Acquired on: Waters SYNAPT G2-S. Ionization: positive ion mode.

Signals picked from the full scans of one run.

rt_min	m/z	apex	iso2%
12.25	790.586	4.2e2	-
12.26	666.636	8.1e2	-
12.26	820.648	5.9e2	-
12.26	551.372	5.7e2	-
12.26	689.531	5.0e2	-
12.26	442.299	4.0e2	-
12.28	556.404	1.2e3	-
12.28	733.528	7.1e2	-
12.28	351.141	5.1e2	-
12.28	870.736	4.7e2	-
12.28	816.595	3.8e2	-
12.30	841.658	5.5e2	-
12.30	810.570	5.5e2	-
12.30	350.254	4.7e2	-
12.30	614.486	4.0e2	-
12.31	401.238	1.1e3	-
12.31	720.527	6.0e2	-
12.31	790.640	5.5e2	-
12.31	337.105	4.7e2	-
12.31	905.685	4.2e2	-
12.31	667.639	4.0e2	-
12.31	731.514	3.9e2	-
12.33	733.541	6.8e2	-
12.33	775.617	6.3e2	-
12.33	654.602	6.1e2	-
12.33	742.615	5.0e2	-
12.33	512.413	4.4e2	-
12.33	1046.842	4.4e2	-
12.35	173.079	4.3e2	-
12.35	871.657	4.3e2	-
12.37	570.596	2.9e3	-
12.37	789.638	1.0e3	-
12.37	793.596	9.4e2	-
12.37	691.495	7.8e2	-
12.37	788.637	7.7e2	-
12.37	638.481	5.7e2	-
12.37	517.333	5.4e2	-
12.37	734.529	5.2e2	-
12.37	884.754	4.8e2	-
12.37	670.557	4.8e2	-
12.37	626.657	4.2e2	-
12.37	771.555	4.1e2	-
12.37	902.729	4.0e2	-
12.39	796.737	2.1e3	-
12.39	539.383	1.4e3	-
12.39	457.271	1.3e3	-
12.39	803.650	1.0e3	-
12.39	523.413	1.0e3	-
12.39	357.211	1.0e3	-
12.39	395.205	6.7e2	-
12.39	842.673	6.6e2	-
12.39	462.290	6.2e2	-
12.39	802.696	6.1e2	-
12.39	893.701	5.4e2	-
12.39	780.707	4.7e2	-
12.39	309.279	4.6e2	-
12.39	537.486	4.5e2	-
12.39	727.547	4.4e2	-
12.39	735.538	4.1e2	-
12.39	567.388	4.1e2	-
12.39	799.624	4.0e2	-
12.39	556.441	4.0e2	-
12.41	756.631	5.9e2	-
12.41	762.567	5.0e2	-
12.41	865.679	4.1e2	-
12.41	778.636	4.1e2	-
12.41	549.486	4.0e2	-
12.41	786.601	3.9e2	-
12.43	809.570	8.1e2	-
12.43	550.342	6.7e2	-
12.43	819.672	5.3e2	-
12.46	691.489	1.6e3	18
12.46	843.677	1.0e3	-
12.46	827.634	4.3e2	-
12.46	809.741	4.2e2	-
12.48	536.164	3.8e3	37
12.48	732.514	8.8e2	-
12.48	675.516	8.8e2	-
12.48	361.365	7.1e2	-
12.48	281.051	6.0e2	-
12.48	783.600	5.4e2	-
12.48	594.367	4.4e2	-
12.48	799.677	3.9e2	-
12.48	195.123	3.8e2	-
12.50	818.670	1.1e3	-
12.50	505.182	1.0e3	-
12.50	946.754	5.2e2	-
12.50	577.445	5.2e2	-
12.50	696.576	4.3e2	-
12.50	839.287	3.8e2	-
12.51	841.666	9.3e2	-
12.51	304.300	8.2e2	-
12.51	820.636	5.5e2	-
12.51	594.456	3.9e2	-
12.53	919.714	7.1e2	-
12.53	326.378	5.6e2	-
12.53	665.387	5.1e2	-
12.53	217.105	4.0e2	-
12.55	808.736	9.7e2	-
12.55	719.531	5.5e2	-
